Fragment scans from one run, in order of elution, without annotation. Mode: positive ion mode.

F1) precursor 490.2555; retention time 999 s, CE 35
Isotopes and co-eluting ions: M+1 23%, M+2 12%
222.193; 100 | 310.317; 72 | 293.178; 67 | 472.285; 34 | 239.186; 19 | 473.244; 10 | 234.128; 8 | 252.224; 5 | 165.093; 5

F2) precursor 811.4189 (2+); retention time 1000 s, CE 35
736.756; 100 | 680.244; 56 | 737.472; 30 | 1165.445; 21 | 680.958; 19 | 788.557; 17 | 793.624; 12 | 722.770; 11 | 666.200; 10 | 1164.415; 9 | 1066.481; 8 | 1222.416; 8 | 723.572; 8 | 1065.692; 7 | 728.128; 5 | 1166.507; 5 | 995.373; 5

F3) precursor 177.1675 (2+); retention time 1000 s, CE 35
168.646; 100 | 203.231; 27 | 151.105; 17

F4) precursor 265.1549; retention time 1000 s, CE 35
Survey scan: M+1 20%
248.123; 100 | 177.112; 64 | 206.143; 17 | 115.099; 8 | 152.178; 7

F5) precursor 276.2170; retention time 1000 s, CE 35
258.241; 100

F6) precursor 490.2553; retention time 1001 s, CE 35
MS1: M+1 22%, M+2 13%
222.071; 100 | 310.272; 75 | 293.239; 67 | 472.217; 31 | 239.127; 17 | 473.264; 11 | 234.120; 9 | 165.169; 6

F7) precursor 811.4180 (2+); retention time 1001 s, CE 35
736.771; 100 | 680.235; 50 | 737.475; 36 | 788.475; 25 | 1165.541; 18 | 680.986; 16 | 722.796; 15 | 793.655; 10 | 666.246; 10 | 1164.558; 8 | 1166.437; 8 | 1222.542; 8 | 1066.428; 7 | 666.912; 6 | 723.460; 5 | 1065.421; 5 | 995.440; 4

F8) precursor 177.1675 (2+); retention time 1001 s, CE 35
168.631; 100 | 203.336; 21 | 151.125; 14

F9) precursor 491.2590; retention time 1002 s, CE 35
222.172; 100 | 223.120; 95 | 311.196; 93 | 294.317; 83 | 473.241; 74 | 293.271; 51 | 310.240; 46 | 474.248; 23 | 239.148; 22 | 240.108; 17 | 165.056; 7 | 235.237; 7 | 234.257; 7 | 253.282; 5 | 252.212; 4

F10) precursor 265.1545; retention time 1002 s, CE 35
248.212; 100 | 177.041; 67 | 206.164; 27 | 152.162; 13 | 256.236; 10 | 247.034; 6

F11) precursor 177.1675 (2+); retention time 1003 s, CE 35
168.698; 100 | 203.259; 19 | 151.228; 14

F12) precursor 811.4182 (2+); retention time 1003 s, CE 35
736.794; 100 | 680.205; 45 | 737.429; 27 | 680.983; 18 | 1165.498; 18 | 788.605; 18 | 722.936; 15 | 666.206; 10 | 793.600; 10 | 1164.515; 9 | 1066.437; 7 | 1222.561; 7 | 1166.550; 6 | 666.907; 6 | 995.576; 5

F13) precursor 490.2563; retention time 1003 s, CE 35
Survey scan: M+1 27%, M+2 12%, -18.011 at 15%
222.165; 100 | 310.302; 73 | 293.171; 70 | 472.204; 36 | 239.220; 18 | 473.220; 13 | 165.085; 7 | 234.254; 6

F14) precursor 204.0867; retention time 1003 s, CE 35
185.957; 100 | 158.170; 42

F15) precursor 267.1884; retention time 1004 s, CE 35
259.233; 100 | 249.721; 94 | 222.212; 72 | 149.136; 59 | 203.218; 23 | 121.052; 14 | 206.254; 9 | 107.077; 9 | 260.120; 7 | 260.943; 4

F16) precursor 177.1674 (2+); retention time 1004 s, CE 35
168.654; 100 | 203.254; 18 | 151.188; 12

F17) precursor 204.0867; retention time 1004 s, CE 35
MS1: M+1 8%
186.008; 100 | 158.132; 39

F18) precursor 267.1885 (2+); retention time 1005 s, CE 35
258.526; 100 | 367.274; 16 | 249.763; 9 | 259.250; 8 | 149.191; 5 | 222.094; 5

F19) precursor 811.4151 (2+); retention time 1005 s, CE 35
736.763; 100 | 680.271; 50 | 737.470; 34 | 1165.528; 19 | 666.168; 16 | 722.963; 14 | 681.101; 13 | 793.691; 13 | 788.315; 12 | 1164.643; 10 | 1222.489; 8 | 788.994; 7 | 1066.458; 7 | 1166.441; 7 | 1065.564; 6 | 666.884; 6 | 728.067; 4 | 802.031; 4

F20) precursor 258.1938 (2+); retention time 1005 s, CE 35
249.181; 100 | 322.277; 9 | 176.168; 7 | 240.792; 5

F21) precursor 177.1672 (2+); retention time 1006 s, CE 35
168.641; 100 | 203.268; 20 | 151.165; 13

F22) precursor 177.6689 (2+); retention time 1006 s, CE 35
168.756; 100 | 203.216; 17 | 151.104; 12

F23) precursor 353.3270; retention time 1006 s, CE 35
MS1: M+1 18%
279.282; 100 | 129.168; 33 | 208.248; 26 | 335.301; 19 | 112.150; 17 | 336.301; 14 | 207.209; 13

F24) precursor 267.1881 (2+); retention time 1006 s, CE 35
258.561; 100 | 367.270; 12 | 249.746; 6 | 222.078; 5 | 149.130; 4 | 259.258; 4

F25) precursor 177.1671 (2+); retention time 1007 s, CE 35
168.667; 100 | 203.240; 19 | 151.163; 14

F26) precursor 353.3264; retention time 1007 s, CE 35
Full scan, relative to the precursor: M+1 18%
279.286; 100 | 129.153; 35 | 208.223; 25 | 335.373; 20 | 336.355; 14 | 207.233; 13

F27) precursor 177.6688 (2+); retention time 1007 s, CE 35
168.788; 100 | 203.240; 18 | 151.142; 13

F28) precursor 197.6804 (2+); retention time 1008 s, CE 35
97.032; 100 | 83.117; 94 | 107.196; 71 | 95.193; 67 | 128.192; 55 | 93.075; 54 | 81.150; 52 | 69.189; 44 | 67.231; 44 | 180.231; 42 | 121.205; 41 | 114.196; 40 | 86.145; 39 | 111.181; 37 | 79.070; 34 | 72.193; 30 | 109.170; 26 | 163.146; 26

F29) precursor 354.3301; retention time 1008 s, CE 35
336.327; 100 | 279.306; 95 | 208.183; 89 | 209.186; 72 | 337.297; 62 | 112.108; 48 | 207.198; 27

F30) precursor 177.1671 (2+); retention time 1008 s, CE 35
168.796; 100 | 203.186; 12 | 151.122; 8

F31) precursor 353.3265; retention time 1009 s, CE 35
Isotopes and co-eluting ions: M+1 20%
279.270; 100 | 208.192; 24 | 335.325; 20 | 207.229; 13 | 336.397; 10

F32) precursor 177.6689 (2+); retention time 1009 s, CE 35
168.717; 100 | 203.183; 19 | 151.116; 12

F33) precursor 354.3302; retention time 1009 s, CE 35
280.294; 100 | 336.386; 27 | 279.304; 22 | 208.240; 22 | 337.407; 17 | 207.189; 7

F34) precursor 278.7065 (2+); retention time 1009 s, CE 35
208.236; 100 | 207.185; 45 | 260.333; 4

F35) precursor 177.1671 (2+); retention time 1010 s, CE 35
168.710; 100 | 203.316; 18 | 151.189; 12

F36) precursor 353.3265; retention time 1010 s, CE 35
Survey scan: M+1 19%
279.301; 100 | 129.148; 34 | 208.216; 23 | 335.298; 22 | 207.241; 13 | 336.354; 12

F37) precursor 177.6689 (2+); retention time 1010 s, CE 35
168.811; 100 | 203.262; 18 | 151.119; 11

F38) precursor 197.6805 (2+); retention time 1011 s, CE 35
97.159; 100 | 83.171; 93 | 107.095; 63 | 121.193; 59 | 95.098; 56 | 93.179; 46 | 69.105; 43 | 81.146; 42 | 67.164; 32 | 86.115; 31 | 114.255; 29 | 125.129; 29 | 111.135; 27 | 79.092; 26 | 128.244; 25 | 72.110; 24 | 100.265; 23 | 137.997; 21

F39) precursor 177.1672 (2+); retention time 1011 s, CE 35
168.677; 100 | 203.206; 19 | 151.169; 11

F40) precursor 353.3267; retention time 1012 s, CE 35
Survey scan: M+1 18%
279.276; 100 | 208.215; 27 | 335.379; 23 | 112.082; 18 | 207.263; 16 | 336.336; 15

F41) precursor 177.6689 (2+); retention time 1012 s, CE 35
168.789; 100 | 203.251; 17 | 151.137; 12

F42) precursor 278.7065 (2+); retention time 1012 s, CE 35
208.268; 100 | 207.179; 46 | 250.367; 5 | 260.218; 5

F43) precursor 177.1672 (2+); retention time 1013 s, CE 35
168.647; 100 | 203.282; 21 | 151.099; 13

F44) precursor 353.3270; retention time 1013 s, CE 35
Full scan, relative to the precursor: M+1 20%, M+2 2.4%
279.266; 100 | 335.390; 22 | 112.147; 15 | 207.262; 15 | 336.410; 13 | 191.212; 5

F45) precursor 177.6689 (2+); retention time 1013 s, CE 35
168.759; 100 | 203.253; 16 | 151.076; 11

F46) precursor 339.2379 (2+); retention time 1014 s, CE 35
353.446; 100 | 164.980; 64 | 293.068; 57 | 311.185; 48 | 321.319; 47 | 236.156; 44 | 248.395; 41 | 329.701; 41 | 237.450; 23 | 265.230; 21 | 294.220; 20 | 199.208; 20 | 129.968; 19 | 235.251; 16 | 260.533; 16 | 296.206; 16 | 257.379; 14 | 112.286; 14

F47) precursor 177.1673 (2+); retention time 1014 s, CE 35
168.642; 100 | 203.237; 21 | 151.158; 13

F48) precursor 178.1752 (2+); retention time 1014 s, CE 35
169.576; 100 | 203.239; 5

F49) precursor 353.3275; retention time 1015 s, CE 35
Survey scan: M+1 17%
279.274; 100 | 208.200; 28 | 335.368; 25 | 207.262; 13 | 336.340; 12 | 191.119; 7

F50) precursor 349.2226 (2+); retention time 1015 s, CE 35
177.240; 100 | 168.782; 23 | 160.224; 17 | 203.318; 9 | 279.315; 6 | 183.012; 5 | 208.193; 5 | 151.211; 4

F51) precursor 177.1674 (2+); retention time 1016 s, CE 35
168.700; 100 | 203.319; 19 | 151.133; 13

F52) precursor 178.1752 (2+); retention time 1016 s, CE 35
169.561; 100 | 203.220; 5

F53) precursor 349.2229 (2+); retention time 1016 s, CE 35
177.170; 100 | 168.745; 21 | 160.295; 16 | 203.215; 7 | 279.214; 5 | 183.044; 5 | 151.114; 4

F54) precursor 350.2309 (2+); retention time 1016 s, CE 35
177.508; 100 | 178.234; 49 | 168.984; 16 | 169.750; 12 | 161.273; 11 | 160.453; 11 | 183.046; 8 | 203.265; 6 | 165.073; 6 | 249.003; 5

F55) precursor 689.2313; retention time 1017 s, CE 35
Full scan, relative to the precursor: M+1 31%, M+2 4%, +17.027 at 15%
671.210; 100 | 618.291; 92 | 672.326; 84 | 661.508; 84 | 619.169; 35 | 600.379; 31 | 614.526; 27 | 561.340; 26 | 637.158; 20 | 601.346; 19 | 527.474; 15 | 644.412; 15 | 347.377; 12 | 519.037; 11 | 380.382; 10 | 633.364; 9 | 553.528; 9 | 483.318; 8

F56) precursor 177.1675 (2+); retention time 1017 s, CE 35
168.678; 100 | 203.310; 18 | 151.195; 13

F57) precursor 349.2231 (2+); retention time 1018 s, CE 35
177.251; 100 | 168.780; 23 | 160.256; 18 | 203.241; 9 | 183.056; 6 | 279.358; 6 | 129.147; 5 | 165.101; 5 | 151.172; 4

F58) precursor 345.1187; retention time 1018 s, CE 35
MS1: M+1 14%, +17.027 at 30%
309.709; 100 | 330.158; 94 | 308.738; 67 | 249.043; 59 | 337.327; 37 | 182.939; 34 | 285.072; 30 | 291.014; 28 | 328.385; 25 | 165.167; 19 | 263.753; 17 | 273.256; 17 | 299.119; 16 | 123.144; 13 | 253.095; 10 | 225.028; 9 | 279.218; 8 | 173.094; 7

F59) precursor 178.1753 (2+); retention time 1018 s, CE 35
169.555; 100 | 203.248; 6

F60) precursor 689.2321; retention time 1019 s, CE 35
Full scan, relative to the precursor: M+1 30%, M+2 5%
671.251; 100 | 618.299; 86 | 672.385; 74 | 661.276; 41 | 600.220; 20 | 578.329; 13 | 590.367; 12 | 561.405; 8 | 451.283; 8 | 633.290; 8 | 634.561; 7 | 644.405; 6 | 602.716; 6 | 631.823; 6 | 654.020; 5 | 540.929; 5 | 425.260; 5 | 574.760; 5

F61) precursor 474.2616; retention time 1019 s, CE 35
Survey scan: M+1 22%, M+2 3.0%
222.224; 100 | 457.279; 22 | 165.146; 10 | 456.424; 9 | 236.162; 9

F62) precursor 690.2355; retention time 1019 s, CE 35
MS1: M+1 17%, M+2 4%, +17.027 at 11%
619.354; 100 | 672.299; 93 | 673.355; 92 | 620.314; 68 | 662.486; 42 | 346.212; 41 | 632.787; 40 | 640.399; 30 | 562.244; 26 | 407.270; 25 | 618.427; 22 | 563.311; 21 | 649.545; 17 | 615.440; 16 | 593.246; 16 | 616.534; 15 | 595.245; 13 | 601.372; 13

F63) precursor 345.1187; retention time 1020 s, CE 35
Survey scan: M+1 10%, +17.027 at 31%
291.224; 100 | 182.942; 93 | 249.031; 83 | 327.359; 68 | 308.749; 64 | 326.404; 60 | 330.134; 54 | 231.064; 40 | 328.086; 36 | 164.979; 26 | 317.153; 22 | 305.850; 21 | 273.181; 21 | 313.166; 19 | 331.209; 19 | 123.008; 14 | 299.084; 13 | 201.089; 13

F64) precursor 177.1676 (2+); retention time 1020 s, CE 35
168.650; 100 | 203.247; 19 | 151.052; 12

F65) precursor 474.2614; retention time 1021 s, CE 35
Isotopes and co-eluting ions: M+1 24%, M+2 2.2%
222.098; 100 | 457.199; 23 | 165.067; 9 | 236.121; 8 | 456.267; 6

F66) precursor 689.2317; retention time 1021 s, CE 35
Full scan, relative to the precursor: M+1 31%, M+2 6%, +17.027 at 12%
671.574; 100 | 618.384; 83 | 672.432; 63 | 661.167; 22 | 573.206; 21 | 670.880; 19 | 590.254; 17 | 633.396; 16 | 578.286; 13 | 561.203; 11 | 591.427; 11 | 579.565; 9 | 614.230; 8 | 474.044; 8 | 601.299; 8 | 620.239; 8 | 653.534; 8 | 527.056; 8

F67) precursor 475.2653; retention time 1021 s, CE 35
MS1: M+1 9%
222.137; 100 | 223.119; 85 | 458.288; 37 | 457.312; 14 | 165.075; 12 | 236.151; 7 | 237.218; 5 | 166.154; 5 | 294.291; 4

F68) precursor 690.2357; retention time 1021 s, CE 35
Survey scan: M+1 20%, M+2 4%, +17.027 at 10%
672.298; 100 | 673.324; 64 | 619.373; 55 | 620.279; 40 | 346.263; 19 | 562.282; 16 | 618.429; 15 | 504.269; 14 | 591.409; 12 | 662.143; 10 | 561.303; 8 | 556.056; 7 | 671.183; 7 | 521.876; 7 | 655.325; 6 | 528.068; 6 | 416.911; 6 | 525.191; 6

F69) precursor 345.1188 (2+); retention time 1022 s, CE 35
327.286; 100 | 309.558; 63 | 248.937; 46 | 335.907; 34 | 290.939; 33 | 308.955; 29 | 183.016; 20 | 164.970; 19 | 272.983; 15 | 123.359; 10 | 183.640; 10 | 633.374; 9 | 153.286; 8 | 217.233; 7 | 575.503; 7 | 265.325; 6 | 284.916; 6 | 292.314; 6

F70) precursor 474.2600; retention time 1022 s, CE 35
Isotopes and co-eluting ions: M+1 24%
222.151; 100 | 457.229; 23 | 165.115; 9 | 456.242; 8 | 236.116; 7

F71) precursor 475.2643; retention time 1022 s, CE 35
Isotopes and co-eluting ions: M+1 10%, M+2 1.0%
222.150; 100 | 223.187; 86 | 458.268; 42 | 457.304; 15 | 165.090; 11 | 237.218; 7 | 166.161; 7 | 236.247; 6 | 294.150; 5

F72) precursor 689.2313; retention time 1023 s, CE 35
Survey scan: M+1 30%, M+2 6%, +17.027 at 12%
671.220; 100 | 618.308; 60 | 672.302; 57 | 590.345; 19 | 561.227; 18 | 600.198; 14 | 578.334; 11 | 591.383; 11 | 661.379; 10 | 615.268; 10 | 654.251; 9 | 645.302; 8 | 527.102; 8 | 601.349; 8 | 617.519; 7 | 573.316; 7 | 521.543; 6 | 633.444; 6

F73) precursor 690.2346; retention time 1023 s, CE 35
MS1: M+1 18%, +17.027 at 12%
672.303; 100 | 673.385; 76 | 619.292; 72 | 504.192; 41 | 662.432; 33 | 601.294; 26 | 677.948; 20 | 611.155; 17 | 562.119; 14 | 346.271; 14 | 579.534; 14 | 572.343; 14 | 646.352; 13 | 567.680; 13 | 674.473; 12 | 647.351; 11 | 635.360; 11 | 618.201; 11

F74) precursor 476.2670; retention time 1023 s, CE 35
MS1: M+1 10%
223.157; 100 | 222.137; 98 | 224.136; 68 | 459.277; 58 | 458.387; 22 | 165.082; 10 | 166.167; 10 | 238.223; 6 | 237.189; 6 | 236.182; 6 | 167.164; 6 | 294.283; 5

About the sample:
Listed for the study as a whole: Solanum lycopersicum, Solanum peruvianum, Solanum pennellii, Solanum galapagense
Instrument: LTQ-FT (Thermo Fisher Scientific)
Run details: organism: Solanum pennellii; tissue: fruit; cultivar: LA0716
Title: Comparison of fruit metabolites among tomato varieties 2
